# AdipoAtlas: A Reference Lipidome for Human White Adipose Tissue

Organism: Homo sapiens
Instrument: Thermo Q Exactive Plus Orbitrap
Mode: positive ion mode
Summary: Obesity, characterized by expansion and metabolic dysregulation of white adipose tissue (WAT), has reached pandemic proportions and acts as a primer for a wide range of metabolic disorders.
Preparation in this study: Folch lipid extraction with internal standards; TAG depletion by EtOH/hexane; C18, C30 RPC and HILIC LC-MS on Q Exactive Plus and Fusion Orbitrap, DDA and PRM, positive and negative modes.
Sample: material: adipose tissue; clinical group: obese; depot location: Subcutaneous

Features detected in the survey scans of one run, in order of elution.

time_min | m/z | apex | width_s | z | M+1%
6.34 | 825.086 | 6.1e5 | 6 | 2 | 69
6.34 | 422.762 | 2.6e5 | 6 | - | -
6.34 | 669.353 | 2.5e5 | 5 | - | -
6.35 | 796.585 | 2.9e6 | 5 | 1 | 52
6.35 | 817.560 | 1.9e6 | 5 | 2 | 91
6.35 | 816.552 | 1.2e6 | 5 | 2 | 85
6.35 | 782.605 | 1.0e6 | 3 | 1 | 44
6.35 | 785.506 | 9.4e5 | 16 | 2 | 89
6.35 | 873.581 | 7.7e5 | 6 | 1 | 85
6.35 | 804.589 | 4.7e5 | 6 | 1 | 57
6.35 | 476.769 | 4.4e5 | 11 | 2 | 46
6.35 | 1050.561 | 4.0e5 | 7 | 1 | 64
6.35 | 812.579 | 3.9e5 | 8 | 2 | 109
6.35 | 369.311 | 2.5e5 | 8 | - | -
6.36 | 968.558 | 1.6e6 | 5 | 1 | 58
6.36 | 822.638 | 1.1e6 | 9 | 1 | 44
6.36 | 820.580 | 4.8e5 | 5 | - | -
6.36 | 214.084 | 3.4e5 | 5 | - | -
6.36 | 859.568 | 2.7e5 | 5 | - | -
6.37 | 465.286 | 4.6e5 | 6 | - | -
6.38 | 820.623 | 1.1e6 | 9 | - | -
6.38 | 849.560 | 7.2e5 | 8 | - | -
6.38 | 880.537 | 6.5e5 | 6 | 1 | 42
6.38 | 809.564 | 5.3e5 | 4 | - | -
6.38 | 846.054 | 3.8e5 | 6 | - | -
6.38 | 1188.342 | 3.3e5 | 5 | 2 | 119
6.38 | 1195.835 | 2.5e5 | 3 | 2 | 77
6.38 | 805.593 | 2.4e5 | 4 | - | -
6.38 | 803.539 | 2.2e6 | 7 | - | -
6.38 | 159.970 | 1.8e6 | 2 | - | -
6.38 | 410.762 | 1.6e6 | 7 | 2 | 66
6.38 | 819.608 | 1.2e6 | 13 | - | -
6.38 | 822.530 | 7.6e5 | 4 | - | -
6.38 | 804.045 | 5.1e5 | 4 | - | -
6.38 | 884.540 | 5.0e5 | 6 | 1 | 75
6.38 | 844.525 | 4.9e5 | 8 | 1 | 40
6.38 | 801.542 | 4.7e5 | 4 | - | -
6.38 | 195.640 | 4.2e5 | 7 | - | -
6.38 | 214.084 | 3.9e5 | 15 | - | -
6.38 | 499.284 | 3.2e5 | 9 | - | -
6.39 | 202.969 | 2.6e6 | 5 | - | -
6.39 | 158.013 | 1.3e6 | 9 | - | -
6.39 | 820.075 | 1.1e6 | 8 | - | -
6.39 | 793.561 | 8.3e5 | 5 | 2 | 110
6.39 | 530.017 | 4.6e5 | 5 | 3 | 61
6.39 | 844.049 | 3.0e5 | 3 | - | -
6.40 | 474.291 | 9.6e5 | 16 | - | -
6.40 | 812.539 | 2.3e5 | 3 | 2 | 98
6.41 | 159.970 | 1.8e6 | 2 | - | -
6.41 | 832.562 | 7.1e5 | 4 | 1 | 71
6.41 | 821.625 | 5.7e5 | 8 | - | -
6.41 | 416.780 | 3.5e5 | 6 | - | -
6.41 | 802.045 | 3.5e5 | 4 | - | -
6.41 | 745.476 | 2.6e5 | 6 | - | -
6.42 | 848.557 | 1.5e6 | 8 | - | -
6.42 | 846.541 | 9.1e5 | 6 | 1 | 50
6.42 | 902.529 | 7.6e5 | 6 | 1 | 69
6.42 | 917.605 | 4.8e5 | 6 | - | -
6.42 | 790.537 | 4.6e5 | 5 | - | -
6.42 | 786.509 | 4.4e5 | 13 | - | -
6.42 | 1190.356 | 3.5e5 | 10 | - | -
6.42 | 360.959 | 3.4e5 | 7 | - | -
6.42 | 823.526 | 3.3e5 | 6 | - | -
6.42 | 382.950 | 3.2e5 | 5 | - | -
6.43 | 850.573 | 1.6e6 | 4 | 1 | 51
6.43 | 768.555 | 1.3e6 | 6 | 1 | 45
6.43 | 806.058 | 9.2e5 | 7 | - | -
6.43 | 818.510 | 9.2e5 | 4 | 1 | 49
6.43 | 529.682 | 5.0e5 | 13 | - | -
6.43 | 824.654 | 4.4e5 | 4 | 1 | 58
6.43 | 804.590 | 3.1e5 | 5 | - | -
6.43 | 170.129 | 2.9e5 | 17 | - | -
6.43 | 928.564 | 2.8e5 | 4 | - | -
6.44 | 756.590 | 2.2e6 | 6 | 1 | 50
6.44 | 846.560 | 1.3e6 | 6 | 1 | 48
6.44 | 782.607 | 1.1e6 | 8 | 1 | 47
6.44 | 807.069 | 1.1e6 | 7 | - | -
6.44 | 758.607 | 9.8e5 | 7 | - | -
6.44 | 778.572 | 9.2e5 | 6 | 1 | 54
6.44 | 785.056 | 7.4e5 | 5 | - | -
6.44 | 799.577 | 7.1e5 | 6 | 2 | 85
6.44 | 300.946 | 6.1e5 | 4 | - | -
6.44 | 218.943 | 6.0e5 | 6 | - | -
6.44 | 177.981 | 5.4e5 | 16 | - | -
6.44 | 230.248 | 5.1e5 | 6 | - | -
6.44 | 776.521 | 4.2e5 | 7 | - | -
6.44 | 777.508 | 4.1e5 | 9 | 2 | 88
6.44 | 815.053 | 3.3e5 | 3 | - | -
6.44 | 1176.845 | 3.0e5 | 4 | 1 | 91
6.44 | 278.956 | 2.5e5 | 9 | - | -
6.44 | 159.970 | 2.1e6 | 3 | - | -
6.44 | 175.985 | 1.4e6 | 10 | - | -
6.44 | 807.550 | 6.6e5 | 6 | - | -
6.44 | 822.092 | 5.4e5 | 6 | 2 | 113
6.44 | 425.785 | 4.3e5 | 5 | - | -
6.44 | 162.969 | 3.3e5 | 17 | - | -
6.44 | 391.266 | 3.0e5 | 5 | - | -
6.44 | 214.095 | 2.9e5 | 6 | - | -
6.44 | 1191.363 | 2.4e5 | 6 | 1 | 104
6.45 | 158.013 | 1.3e6 | 5 | - | -
